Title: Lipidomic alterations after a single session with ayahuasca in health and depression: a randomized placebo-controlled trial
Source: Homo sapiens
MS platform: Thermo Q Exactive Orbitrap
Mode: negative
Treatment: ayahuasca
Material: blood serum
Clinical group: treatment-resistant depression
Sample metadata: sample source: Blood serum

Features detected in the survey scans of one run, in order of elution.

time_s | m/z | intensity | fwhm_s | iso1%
46 | 226.018 | 9.0e4 | 3 | -
46 | 143.035 | 9.0e4 | 7 | -
46 | 403.197 | 8.7e4 | 9 | -
46 | 199.011 | 8.7e4 | 4 | -
46 | 303.145 | 8.2e4 | 7 | -
46 | 287.150 | 8.1e4 | 9 | -
46 | 127.076 | 8.0e4 | 35 | -
46 | 225.113 | 7.5e4 | 52 | -
46 | 283.155 | 7.4e4 | 6 | -
46 | 169.834 | 4.3e5 | 6 | -
46 | 425.053 | 4.2e5 | 4 | 22
46 | 136.863 | 4.1e5 | 6 | -
46 | 167.837 | 3.9e5 | 5 | -
46 | 165.019 | 3.9e5 | 6 | -
46 | 131.035 | 3.8e5 | 5 | -
46 | 355.035 | 3.6e5 | 3 | -
46 | 132.954 | 3.4e5 | 5 | -
46 | 245.049 | 3.4e5 | 5 | -
46 | 212.877 | 3.2e5 | 4 | -
46 | 294.815 | 3.2e5 | 5 | -
46 | 292.818 | 3.1e5 | 5 | -
46 | 182.032 | 3.1e5 | 4 | -
46 | 243.087 | 2.9e5 | 5 | -
46 | 259.119 | 2.7e5 | 4 | -
46 | 165.005 | 2.6e5 | 6 | -
46 | 173.991 | 2.4e5 | 4 | -
46 | 202.997 | 2.4e5 | 6 | -
46 | 217.108 | 2.2e5 | 5 | -
46 | 217.072 | 2.0e5 | 5 | -
46 | 189.077 | 2.0e5 | 4 | -
46 | 203.092 | 2.0e5 | 6 | -
46 | 230.997 | 2.0e5 | 4 | -
46 | 385.150 | 2.0e5 | 3 | -
46 | 133.014 | 1.9e5 | 4 | -
46 | 244.965 | 1.8e5 | 4 | -
46 | 160.842 | 1.8e5 | 4 | -
46 | 273.134 | 1.7e5 | 6 | -
46 | 199.098 | 1.7e5 | 21 | -
46 | 243.124 | 1.7e5 | 6 | -
46 | 218.997 | 1.7e5 | 4 | -
46 | 203.056 | 1.6e5 | 6 | -
46 | 107.050 | 1.6e5 | 4 | -
46 | 468.691 | 1.6e5 | 4 | -
46 | 285.207 | 1.6e5 | 7 | -
46 | 241.072 | 1.6e5 | 5 | -
46 | 170.911 | 1.6e5 | 4 | -
46 | 260.873 | 1.5e5 | 5 | -
46 | 792.531 | 1.5e5 | 4 | -
46 | 197.808 | 1.5e5 | 4 | -
46 | 273.098 | 1.4e5 | 5 | -
46 | 376.790 | 1.4e5 | 3 | -
46 | 245.067 | 1.4e5 | 6 | -
46 | 287.114 | 1.3e5 | 6 | -
46 | 317.124 | 1.3e5 | 5 | -
46 | 231.051 | 1.3e5 | 4 | -
46 | 194.928 | 1.3e5 | 3 | -
46 | 257.176 | 1.2e5 | 5 | -
46 | 159.030 | 1.2e5 | 4 | -
46 | 219.051 | 1.2e5 | 4 | -
46 | 323.021 | 1.2e5 | 4 | -
46 | 329.152 | 1.2e5 | 3 | -
46 | 443.242 | 1.2e5 | 5 | -
46 | 261.098 | 1.0e5 | 5 | -
46 | 329.124 | 1.0e5 | 4 | -
46 | 233.103 | 9.9e4 | 5 | -
46 | 163.025 | 9.5e4 | 4 | -
46 | 431.228 | 9.4e4 | 9 | -
46 | 215.056 | 9.4e4 | 4 | -
46 | 152.986 | 9.3e4 | 4 | -
46 | 375.166 | 9.3e4 | 39 | -
46 | 299.113 | 9.2e4 | 4 | -
46 | 269.139 | 8.7e4 | 12 | -
46 | 275.114 | 8.4e4 | 3 | -
46 | 271.155 | 8.3e4 | 4 | -
46 | 341.196 | 8.2e4 | 7 | -
46 | 245.139 | 7.0e4 | 6 | -
47 | 192.958 | 4.3e5 | 6 | -
47 | 239.092 | 3.9e5 | 4 | -
47 | 176.901 | 3.6e5 | 6 | -
47 | 215.092 | 3.5e5 | 6 | -
47 | 185.057 | 3.1e5 | 3 | -
47 | 351.121 | 2.9e5 | 3 | -
47 | 147.030 | 2.7e5 | 6 | -
47 | 445.208 | 2.3e5 | 4 | -
47 | 326.759 | 2.2e5 | 4 | -
47 | 352.774 | 2.2e5 | 4 | -
47 | 272.795 | 2.1e5 | 4 | -
47 | 350.776 | 2.1e5 | 4 | -
47 | 178.051 | 2.0e5 | 3 | -
47 | 397.205 | 1.9e5 | 3 | -
47 | 229.108 | 1.8e5 | 6 | -
47 | 191.056 | 1.8e5 | 6 | -
47 | 243.160 | 1.7e5 | 6 | -
47 | 227.092 | 1.6e5 | 5 | -
47 | 328.756 | 1.6e5 | 4 | -
47 | 199.061 | 1.6e5 | 4 | -
47 | 324.762 | 1.5e5 | 4 | -
47 | 251.981 | 1.5e5 | 8 | -
47 | 175.025 | 1.5e5 | 4 | -
47 | 175.061 | 1.5e5 | 6 | -
